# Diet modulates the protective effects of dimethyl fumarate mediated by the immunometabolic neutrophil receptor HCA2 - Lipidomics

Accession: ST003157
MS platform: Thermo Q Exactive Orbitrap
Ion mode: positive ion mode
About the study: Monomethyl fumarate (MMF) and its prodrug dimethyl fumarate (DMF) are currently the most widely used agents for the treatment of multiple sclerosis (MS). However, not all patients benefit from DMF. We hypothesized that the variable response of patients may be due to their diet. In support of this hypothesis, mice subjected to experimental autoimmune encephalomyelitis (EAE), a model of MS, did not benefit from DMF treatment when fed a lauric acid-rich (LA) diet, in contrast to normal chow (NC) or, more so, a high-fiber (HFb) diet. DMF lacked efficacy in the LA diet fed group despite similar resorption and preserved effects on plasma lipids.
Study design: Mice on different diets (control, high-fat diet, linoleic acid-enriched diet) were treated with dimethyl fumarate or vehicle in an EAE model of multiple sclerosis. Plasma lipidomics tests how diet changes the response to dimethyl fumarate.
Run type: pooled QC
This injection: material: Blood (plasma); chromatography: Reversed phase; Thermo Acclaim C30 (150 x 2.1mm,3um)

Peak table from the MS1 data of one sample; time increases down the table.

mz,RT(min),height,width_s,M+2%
1013.738,15.23,1.7e5,8,-
1012.737,15.23,1.6e5,12,-
792.672,15.27,8.9e6,10,16
810.683,15.27,7.4e6,8,16
630.619,15.27,4.6e6,10,11
892.681,15.27,1.4e6,16,18
1642.339,15.27,8.6e5,8,52
612.608,15.27,6.9e5,10,-
900.652,15.27,5.8e5,10,18
1036.627,15.27,3.0e5,10,-
890.623,15.27,2.8e5,14,-
914.661,15.27,2.8e5,10,-
917.637,15.27,1.7e5,8,-
685.538,15.30,1.3e6,14,16
680.584,15.30,7.3e5,14,14
1368.386,15.30,5.7e5,10,-
1372.385,15.30,4.5e5,10,-
1195.843,15.30,2.5e5,7,-
774.602,15.30,2.0e5,10,-
1217.825,15.33,2.3e5,11,-
519.442,15.33,1.9e5,7,-
996.744,15.36,6.5e5,11,26
758.608,15.44,2.5e6,13,11
529.463,15.44,1.9e6,13,7
671.524,15.44,1.5e6,11,11
617.588,15.44,9.2e5,13,11
666.568,15.44,8.5e5,11,9
780.590,15.44,6.5e5,13,-
569.455,15.44,6.2e5,11,-
806.612,15.44,5.8e5,11,-
802.573,15.44,4.2e5,13,-
545.457,15.44,3.6e5,11,-
473.400,15.44,2.8e5,11,-
694.599,15.44,2.1e5,11,-
546.463,15.44,2.1e5,11,-
870.559,15.44,2.0e5,11,-
555.582,15.44,1.9e5,9,-
766.657,15.49,5.3e6,12,15
784.668,15.49,4.7e6,12,15
604.604,15.49,2.2e6,12,9
642.582,15.49,4.7e5,10,-
874.634,15.49,3.6e5,12,-
586.593,15.49,3.1e5,12,-
602.588,15.49,2.0e5,12,-
1590.312,15.49,2.0e5,8,55
1010.613,15.49,1.9e5,12,-
866.665,15.52,2.4e6,15,-
970.728,15.52,1.2e6,12,23
654.641,15.52,4.2e5,10,-
888.647,15.52,3.4e5,15,-
992.710,15.52,2.0e5,12,-
1620.334,15.52,1.7e5,12,-
835.668,15.55,6.1e6,16,29
906.261,15.55,2.3e6,9,78
850.669,15.55,1.2e6,19,-
1039.632,15.55,4.6e5,15,-
695.560,15.55,3.8e5,12,15
920.646,15.55,2.6e5,16,-
631.528,15.55,2.2e5,13,-
890.662,15.55,1.9e5,19,-
669.621,15.55,1.7e5,12,-
1175.606,15.55,1.6e5,16,-
868.680,15.58,1.5e6,23,16
903.656,15.58,1.5e6,16,29
971.644,15.58,5.3e5,16,30
1107.620,15.58,3.1e5,16,35
872.652,15.58,1.7e5,18,-
647.521,15.61,5.6e5,11,10
642.566,15.61,2.8e5,8,-
750.409,15.61,1.8e5,11,-
900.687,15.66,2.0e5,20,-
864.686,15.66,1.9e5,18,-
935.733,15.68,4.6e5,13,23
685.438,15.68,3.5e5,14,-
1498.940,15.71,4.0e5,9,36
1520.921,15.71,2.2e5,11,40
688.624,15.76,1.3e6,13,12
666.642,15.76,1.1e6,11,13
808.624,15.76,6.1e5,22,15
593.600,15.79,5.6e5,10,9
972.745,15.79,5.3e5,8,20
615.582,15.79,3.3e5,10,-
946.729,15.79,2.3e5,11,31
917.674,15.79,2.2e5,13,-
648.631,15.79,1.8e5,15,-
842.665,15.81,3.3e6,18,16
827.704,15.81,3.1e6,13,16
789.686,15.81,1.5e6,15,12
832.666,15.81,9.1e5,12,-
849.686,15.81,6.3e5,13,-
656.598,15.81,6.1e5,10,10
784.625,15.81,5.4e5,12,-
864.647,15.81,3.8e5,18,-
811.668,15.81,2.9e5,15,-
616.605,15.81,2.4e5,10,-
992.764,15.81,2.3e5,10,18
705.502,15.81,2.2e5,28,-
792.672,15.81,2.1e5,12,18
752.621,15.81,2.0e5,8,24
1014.747,15.81,1.9e5,10,-
810.687,15.81,1.9e5,8,-
634.615,15.81,1.6e5,10,-
619.604,15.90,1.9e5,12,-
662.607,15.93,1.8e6,11,10
640.625,15.93,1.3e6,11,10
622.614,15.93,2.2e5,12,-
874.669,15.95,2.7e5,25,-
833.710,15.99,1.1e6,13,13
684.650,15.99,6.1e5,10,9
846.706,15.99,4.5e5,9,15
902.701,15.99,4.4e5,17,-
804.649,15.99,4.1e5,15,-
746.607,15.99,4.1e5,20,-
821.668,15.99,2.7e5,10,-
782.607,15.99,1.8e5,12,-
677.548,15.99,1.7e5,10,-
855.694,16.01,3.0e5,13,22
889.690,16.01,2.5e5,12,-
808.662,16.01,2.2e5,12,-
870.691,16.01,2.2e5,12,-
839.638,16.01,1.8e5,16,22
733.595,16.01,1.8e5,12,-
891.655,16.05,3.1e6,14,14
908.645,16.05,5.6e5,16,16
630.580,16.05,3.3e5,13,-
881.626,16.05,3.3e5,16,49
973.657,16.05,2.1e5,14,-
949.613,16.05,2.1e5,14,47
1017.600,16.05,1.8e5,16,38
959.642,16.07,1.2e6,14,17
1027.630,16.07,8.4e5,14,17
1095.618,16.07,6.0e5,16,18
1442.402,16.07,4.3e5,10,-
1163.606,16.07,3.9e5,14,21
905.670,16.07,2.9e5,16,-
976.631,16.07,2.7e5,14,18
964.738,16.07,2.5e5,10,-
948.743,16.07,2.4e5,10,-
1109.633,16.07,2.3e5,14,23
1231.593,16.07,2.0e5,14,-
1177.622,16.07,1.9e5,13,-
1112.608,16.07,1.6e5,14,-
830.663,16.10,3.6e5,35,-
1041.646,16.10,2.6e5,16,20
904.714,16.10,2.2e5,28,-
827.670,16.10,2.2e5,21,-
1044.619,16.10,1.9e5,14,-
831.266,16.12,2.2e5,8,-
829.267,16.15,2.6e5,9,-
830.268,16.15,2.3e5,9,-
669.617,16.19,2.6e5,17,-
915.705,16.22,4.4e5,29,-
854.601,16.22,2.4e5,10,-
833.623,16.25,1.7e5,26,-
820.663,16.29,8.3e6,9,14
780.670,16.29,3.7e6,12,16
798.681,16.29,2.8e6,13,18
852.685,16.29,1.9e6,11,-
618.617,16.29,1.6e6,12,-
671.557,16.29,1.4e6,10,-
810.636,16.29,1.3e6,14,11
619.525,16.29,7.6e5,10,-
876.682,16.29,7.0e5,28,-
737.569,16.29,4.4e5,12,-
888.647,16.29,2.0e5,7,-
936.731,16.29,1.8e5,15,-
1310.103,16.31,1.1e6,8,38
1258.074,16.31,1.1e6,10,50
830.705,16.31,1.0e6,10,19
668.652,16.31,9.6e5,11,-
1459.208,16.31,9.5e5,10,39
758.604,16.31,8.7e5,12,-
631.563,16.31,7.3e5,10,-
850.664,16.31,7.0e5,15,-
834.635,16.31,6.6e5,15,-
784.620,16.31,6.4e5,13,-
732.613,16.31,5.6e5,10,-
666.601,16.31,5.4e5,10,-
579.532,16.31,3.0e5,10,-
616.602,16.31,2.6e5,12,-
875.712,16.31,2.6e5,14,-
780.585,16.31,2.4e5,14,-
650.644,16.31,2.2e5,6,-
1324.985,16.31,2.0e5,13,-
607.389,16.31,1.6e5,16,-
1316.057,16.35,2.9e6,10,53
1284.089,16.35,2.4e6,10,28
697.606,16.35,2.2e6,14,-
698.601,16.35,1.5e6,14,8
645.542,16.35,1.4e6,14,-
605.548,16.35,1.0e6,10,-
1301.246,16.35,8.4e5,10,-
698.629,16.35,6.5e5,12,-
640.584,16.35,6.2e5,10,-
880.672,16.35,4.6e5,12,-
325.016,16.35,3.8e5,10,-
1300.289,16.35,3.7e5,10,-
1368.069,16.35,3.4e5,10,-
1001.472,16.35,3.0e5,12,-
882.488,16.35,2.8e5,10,-
712.643,16.35,2.7e5,10,-
802.567,16.35,2.4e5,12,-
879.514,16.35,2.3e5,12,-
727.621,16.35,1.7e5,12,-
811.526,16.35,1.7e5,10,-
855.471,16.35,1.6e5,12,-
729.523,16.38,2.2e6,12,14
656.523,16.38,1.7e6,10,-
661.478,16.38,1.3e6,12,-
776.651,16.38,1.1e6,18,18
656.628,16.38,9.0e5,10,-
865.498,16.38,7.7e5,12,-
746.512,16.38,7.5e5,12,-
829.682,16.38,7.1e5,20,-
1299.922,16.38,6.5e5,8,-
719.494,16.38,5.9e5,12,34
933.486,16.38,5.8e5,12,-
699.635,16.38,5.5e5,10,-
797.508,16.38,5.5e5,12,-
656.507,16.38,5.5e5,12,-
670.594,16.38,3.5e5,10,-
325.267,16.38,3.4e5,10,-
743.537,16.38,2.4e5,12,-
947.501,16.38,2.2e5,12,-
1015.486,16.38,2.0e5,10,-
1069.461,16.38,1.7e5,12,-
726.621,16.38,1.7e5,16,-
467.408,16.41,8.0e6,8,6
411.345,16.41,2.5e6,10,-
878.698,16.41,2.2e6,18,16
827.699,16.41,1.2e6,14,-
1323.979,16.41,2.3e5,13,-
923.456,16.41,1.7e5,12,-
654.638,16.41,1.7e5,9,-
1216.063,16.45,8.4e5,9,52
1242.076,16.45,4.8e5,9,-
998.756,16.45,2.9e5,13,-
786.635,16.45,2.7e5,13,-
900.679,16.45,2.0e5,21,-
1326.100,16.48,2.3e6,9,41
808.620,16.48,9.3e5,10,-
981.278,16.48,8.3e5,9,-
980.278,16.48,8.0e5,9,-
577.516,16.48,7.1e5,15,-
576.534,16.48,6.6e5,10,-
465.393,16.48,6.5e5,15,-
603.531,16.48,4.7e5,15,-
493.424,16.48,4.5e5,11,-
984.274,16.48,2.8e5,7,-
913.689,16.48,2.1e5,13,-
830.602,16.48,2.1e5,7,-
429.372,16.48,1.9e5,23,-
974.749,16.48,1.8e5,8,-
580.602,16.48,1.7e5,7,-
836.651,16.51,4.3e5,14,-
682.597,16.53,4.9e6,17,-
1309.160,16.53,4.0e6,7,43
802.666,16.53,3.5e6,20,15
824.647,16.53,4.3e5,27,-
1022.758,16.53,2.6e5,10,-
600.608,16.53,1.9e5,8,-
687.553,16.56,6.7e6,17,11
648.629,16.56,5.1e6,10,11
1318.233,16.56,1.2e6,7,43
612.608,16.56,1.1e6,10,13
1335.176,16.56,1.0e6,8,49
841.717,16.56,7.8e5,16,17
703.527,16.56,6.2e5,14,12
686.585,16.56,5.1e5,10,-
782.604,16.56,4.7e5,12,-
707.678,16.56,2.2e5,8,-
706.681,16.56,1.8e5,8,-
760.621,16.59,1.7e6,11,12
495.441,16.59,9.8e5,11,-
521.457,16.59,7.4e5,11,7
619.602,16.59,5.0e5,11,14
804.586,16.59,3.5e5,11,-
810.682,16.59,2.3e5,9,-
383.315,16.59,2.2e5,11,-
749.548,16.62,2.1e6,11,14
744.593,16.62,8.3e5,11,19
727.566,16.62,7.4e5,11,18
856.676,16.62,7.2e5,18,17
803.701,16.62,5.2e5,13,22
852.684,16.65,2.6e6,19,-
676.621,16.68,1.4e6,11,11
1516.421,16.68,4.1e5,9,-
1000.769,16.68,1.9e5,17,-
713.569,16.71,6.1e6,13,12
708.614,16.71,4.0e6,13,13
622.613,16.71,1.8e6,11,11
654.640,16.71,1.5e6,11,-
519.441,16.71,8.2e5,11,-
729.543,16.71,6.5e5,11,-
937.746,16.71,5.3e5,19,20
491.409,16.71,4.9e5,13,-
911.729,16.71,4.1e5,19,-
736.645,16.71,2.4e5,11,-
671.558,16.71,2.2e5,13,-
636.628,16.71,1.9e5,13,-
749.640,16.71,1.6e5,11,-
644.595,16.77,7.6e6,11,10
604.602,16.77,4.0e6,11,10
870.694,16.77,8.4e5,17,17
810.638,16.77,8.3e5,13,-
586.592,16.77,4.4e5,11,-
874.666,16.77,3.6e5,19,-
1266.201,16.77,2.9e5,9,-
832.618,16.77,2.2e5,13,-
905.669,16.80,6.8e6,15,16
917.720,16.80,3.8e6,18,-
973.657,16.80,2.6e6,15,15
1041.644,16.80,1.6e6,17,18
877.727,16.80,1.5e6,15,18
1109.632,16.80,1.2e6,17,24
922.659,16.80,9.0e5,13,20
1653.377,16.80,7.2e5,6,-
818.663,16.80,7.2e5,15,-
1177.619,16.80,6.5e5,17,-
895.640,16.80,6.4e5,13,51
919.686,16.80,6.4e5,14,-
987.673,16.80,4.9e5,12,19
1459.286,16.80,4.9e5,9,-
913.771,16.80,4.6e5,17,-
1123.649,16.80,4.6e5,17,24
990.647,16.80,4.3e5,13,-
1024.772,16.80,4.1e5,11,-
1055.661,16.80,4.1e5,15,-
838.183,16.80,3.7e5,11,-
778.609,16.80,3.6e5,12,-
1058.632,16.80,3.2e5,13,-
1031.614,16.80,3.2e5,13,46
933.694,16.80,3.2e5,18,-
1245.605,16.80,3.1e5,17,-
1099.604,16.80,2.7e5,17,37
1191.636,16.80,2.7e5,17,-
1126.620,16.80,2.6e5,13,-
1259.624,16.80,2.6e5,13,32
1732.408,16.80,2.5e5,7,-
854.657,16.80,2.5e5,9,-
940.167,16.80,2.3e5,9,-
1630.389,16.80,2.0e5,9,-
1313.594,16.80,2.0e5,13,-
1167.592,16.80,1.9e5,18,-
955.790,16.80,1.9e5,13,-
872.177,16.80,1.8e5,6,-
1007.646,16.80,1.7e5,9,-
629.548,16.84,9.2e5,9,-
963.628,16.84,3.7e5,15,57
937.607,16.84,2.9e5,12,32
866.659,16.84,2.7e5,15,-
624.592,16.84,1.9e5,7,-
844.678,16.87,1.3e6,23,16
828.683,16.89,1.7e6,23,15
912.767,16.89,7.3e5,17,-
998.757,16.89,4.3e5,8,-
954.788,16.89,3.2e5,17,-
934.698,16.89,2.0e5,18,-
1649.374,16.92,4.7e5,6,-
953.793,16.92,2.0e5,13,-
794.688,16.94,5.9e6,9,14
812.699,16.94,4.9e6,11,14
632.634,16.94,2.7e6,11,12
786.638,16.94,4.5e5,11,-
614.624,16.94,4.4e5,9,-
902.666,16.94,4.1e5,11,17
1038.643,16.94,2.8e5,11,-
1646.370,16.94,2.6e5,6,60
920.313,16.99,5.1e6,9,78
891.705,16.99,5.1e5,36,-
865.689,16.99,2.9e5,14,-
672.628,17.02,1.4e6,10,11
650.645,17.02,1.0e6,12,13
670.611,17.02,1.0e6,12,-
630.619,17.02,4.6e5,12,-
648.630,17.02,2.3e5,14,-
675.554,17.04,1.2e6,11,11
739.586,17.04,8.6e5,12,13
734.631,17.04,6.0e5,12,14
894.696,17.07,2.0e6,15,22
841.720,17.07,2.4e5,18,-
916.674,17.07,1.8e5,14,-
765.602,17.10,6.6e5,11,21
760.647,17.10,5.4e5,11,16
789.601,17.13,1.8e6,10,14
784.647,17.13,1.4e6,10,14
1000.776,17.13,4.6e5,10,27
805.577,17.13,3.2e5,10,-
1591.444,17.15,4.6e5,8,105
1590.443,17.15,2.8e5,8,-
701.572,17.15,1.9e5,12,17
646.612,17.17,1.7e6,10,-
624.630,17.17,9.9e5,10,10
606.620,17.17,2.7e5,10,-
1054.300,17.21,7.8e5,10,98
684.629,17.21,3.4e5,11,14
769.612,17.29,1.3e6,10,16
915.707,17.29,1.2e6,14,-
747.630,17.29,1.2e6,10,14
910.752,17.29,7.0e5,12,-
